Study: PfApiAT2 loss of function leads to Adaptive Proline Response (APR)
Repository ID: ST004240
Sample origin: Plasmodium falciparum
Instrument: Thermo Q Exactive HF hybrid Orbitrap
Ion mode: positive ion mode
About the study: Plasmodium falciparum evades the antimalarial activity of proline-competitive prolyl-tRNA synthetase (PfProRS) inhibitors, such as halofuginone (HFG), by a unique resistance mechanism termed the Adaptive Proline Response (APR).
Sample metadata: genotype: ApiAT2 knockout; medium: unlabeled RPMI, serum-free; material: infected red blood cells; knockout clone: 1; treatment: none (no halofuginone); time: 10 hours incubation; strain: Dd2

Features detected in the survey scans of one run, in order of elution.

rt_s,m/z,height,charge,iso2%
517,270.069,2.7e5,-,-
517,102.128,1.9e6,-,-
517,248.087,1.4e6,1,-
518,161.969,5.0e5,-,-
518,214.100,3.7e5,-,-
518,184.986,1.5e6,-,-
518,107.070,3.9e5,-,-
519,143.959,7.9e5,1,41
519,140.996,4.6e5,-,-
519,118.086,1.1e6,-,-
519,123.081,6.3e5,-,-
520,255.101,4.0e5,-,-
520,276.155,6.0e5,1,-
520,104.071,2.7e5,-,-
520,186.981,5.7e5,-,-
520,124.087,2.3e6,-,-
520,359.155,6.4e5,1,-
520,70.065,5.6e5,-,-
521,102.128,2.0e6,-,-
521,112.006,6.9e5,-,-
521,214.079,3.6e5,-,-
521,214.081,3.5e5,-,-
521,82.014,3.0e5,-,-
521,186.215,4.2e5,-,-
521,262.128,2.3e6,1,-
521,440.138,2.7e5,-,-
522,116.071,3.6e6,-,-
522,214.100,3.3e5,-,-
522,82.537,1.4e6,-,-
522,94.045,9.4e5,-,-
523,192.062,1.2e6,-,-
523,70.065,4.0e5,-,-
523,152.036,3.2e6,-,-
523,210.196,3.2e6,1,-
523,169.046,2.8e6,1,15
523,102.128,2.1e6,-,-
523,146.030,1.4e6,-,-
523,100.024,4.9e5,-,-
523,291.976,4.1e5,1,66
523,72.081,2.8e5,-,-
523,265.015,2.6e6,1,28
523,82.014,1.1e6,-,-
523,268.960,7.4e5,-,-
523,123.041,5.9e5,-,-
523,186.230,4.5e5,-,-
523,301.150,4.3e5,1,-
523,288.289,3.1e5,-,-
523,254.986,2.8e5,-,-
524,82.537,1.6e6,-,-
524,203.007,7.0e5,-,-
524,179.990,6.2e5,-,-
524,223.989,1.6e6,1,21
524,143.003,3.5e5,-,-
524,111.010,2.4e6,1,-
524,202.144,3.7e5,-,-
524,94.045,1.7e6,-,-
524,159.017,4.5e5,-,-
524,182.033,3.3e5,-,-
524,153.039,3.2e5,-,-
525,141.006,8.0e5,1,-
525,129.023,6.3e5,-,-
525,184.073,4.9e5,-,-
525,412.710,3.8e5,2,-
525,230.140,3.1e5,-,-
525,86.096,2.7e5,-,-
525,80.948,5.5e5,-,-
525,218.983,3.6e5,-,-
525,129.066,3.5e5,-,-
525,102.128,2.0e6,-,-
525,214.100,3.4e5,-,-
525,215.088,2.8e5,-,-
526,172.133,2.3e6,-,-
526,118.086,9.3e5,-,-
526,176.128,1.2e6,1,-
526,118.065,8.8e5,-,-
526,140.961,5.4e5,-,-
526,70.065,4.6e5,-,-
527,147.076,3.8e5,-,-
527,86.096,3.9e5,-,-
527,75.100,9.4e5,-,-
528,117.102,3.3e5,-,-
528,118.086,1.9e6,-,-
528,256.639,1.6e6,2,-
528,86.096,7.1e5,-,-
528,87.092,6.6e5,-,-
528,70.065,3.9e5,-,-
528,203.219,2.9e5,-,-
529,196.181,9.1e5,1,-
529,145.049,6.9e5,-,-
529,186.213,5.6e5,-,-
529,226.105,5.2e5,-,-
529,205.120,4.4e5,-,-
529,85.028,4.0e5,-,-
529,231.097,3.7e5,-,-
529,247.634,2.7e5,2,-
530,205.121,3.0e5,-,-
530,85.028,2.9e5,-,-
530,404.213,6.0e5,1,-
531,125.986,1.1e6,-,-
531,263.168,4.6e5,-,-
531,86.096,1.8e6,-,-
531,87.092,1.4e6,-,-
531,117.102,9.2e5,-,-
531,83.060,8.8e5,-,-
531,75.100,8.6e5,-,-
531,90.091,7.7e5,-,-
531,80.948,6.8e5,-,-
531,186.214,4.8e5,-,-
531,140.082,4.6e5,-,-
531,73.076,4.4e5,-,-
531,165.113,3.5e5,-,-
531,111.055,2.9e5,-,-
531,97.076,2.7e5,-,-
532,262.164,3.1e6,-,-
532,353.219,6.0e5,1,-
532,131.930,8.3e5,-,-
532,523.855,4.8e5,1,20
532,115.964,3.9e5,-,-
532,226.012,3.6e5,-,-
532,116.972,3.1e5,-,-
532,214.099,2.8e5,-,-
532,482.828,2.8e5,1,-
532,141.958,3.6e6,1,64
532,182.985,2.9e6,-,-
532,158.972,2.3e6,-,-
532,130.933,1.6e6,-,-
532,174.957,1.4e6,-,-
532,159.969,1.4e6,-,-
532,139.988,1.4e6,-,-
532,171.959,1.4e6,-,-
532,140.996,1.3e6,-,-
532,161.969,1.3e6,-,-
532,172.956,1.1e6,-,-
532,133.930,9.4e5,-,-
532,120.102,9.2e5,-,-
532,121.966,9.1e5,-,-
532,500.838,6.8e5,1,23
532,152.070,6.2e5,1,-
532,111.020,5.7e5,-,-
532,98.014,5.6e5,-,-
532,99.512,5.6e5,-,-
532,150.112,5.3e5,-,-
532,141.983,5.3e5,-,-
532,113.964,5.0e5,-,-
532,173.956,4.9e5,-,-
532,142.991,4.9e5,-,-
532,176.953,4.8e5,-,-
532,132.930,4.8e5,-,-
532,109.522,4.8e5,-,-
532,163.965,4.8e5,-,-
532,186.213,4.3e5,-,-
532,110.020,4.2e5,-,-
532,123.964,4.1e5,-,-
532,112.967,4.1e5,-,-
532,122.073,3.3e5,-,-
532,541.865,3.1e5,1,-
532,105.954,3.1e5,-,-
532,112.018,3.1e5,-,-
532,174.953,3.0e5,-,-
532,131.533,2.9e5,-,-
532,518.849,2.9e5,-,-
532,125.071,2.9e5,-,-
532,148.943,2.8e5,-,-
532,114.957,2.8e5,-,-
532,132.102,2.7e5,-,-
532,106.086,2.7e5,-,-
532,131.081,2.7e5,-,-
532,96.972,2.7e5,-,-
533,98.512,4.4e5,-,-
533,214.079,3.5e5,-,-
533,236.071,3.0e5,-,-
533,143.997,1.1e6,-,-
533,368.228,5.1e5,1,-
534,118.065,8.6e5,-,-
534,124.087,1.4e6,-,-
534,252.095,1.3e6,1,-
534,214.100,3.2e5,-,-
534,148.133,2.8e5,-,-
534,462.232,5.3e5,1,-
535,86.096,4.2e5,-,-
535,186.213,4.1e5,-,-
536,244.129,1.5e6,1,-
536,152.947,5.1e5,-,-
536,122.547,3.3e5,-,-
536,111.039,2.9e5,-,-
536,147.121,1.8e6,-,-
537,214.917,3.3e5,-,-
537,84.960,3.4e6,-,-
538,116.071,3.4e6,-,-
538,143.997,3.3e6,-,-
538,102.128,2.1e6,-,-
538,185.023,5.7e5,-,-
538,70.065,5.4e5,-,-
538,208.039,5.0e5,1,-
538,107.070,4.7e5,-,-
538,248.149,4.6e5,-,-
538,232.928,3.6e5,-,-
538,255.944,3.2e5,-,-
538,102.034,3.0e5,-,-
538,162.105,3.0e5,-,-
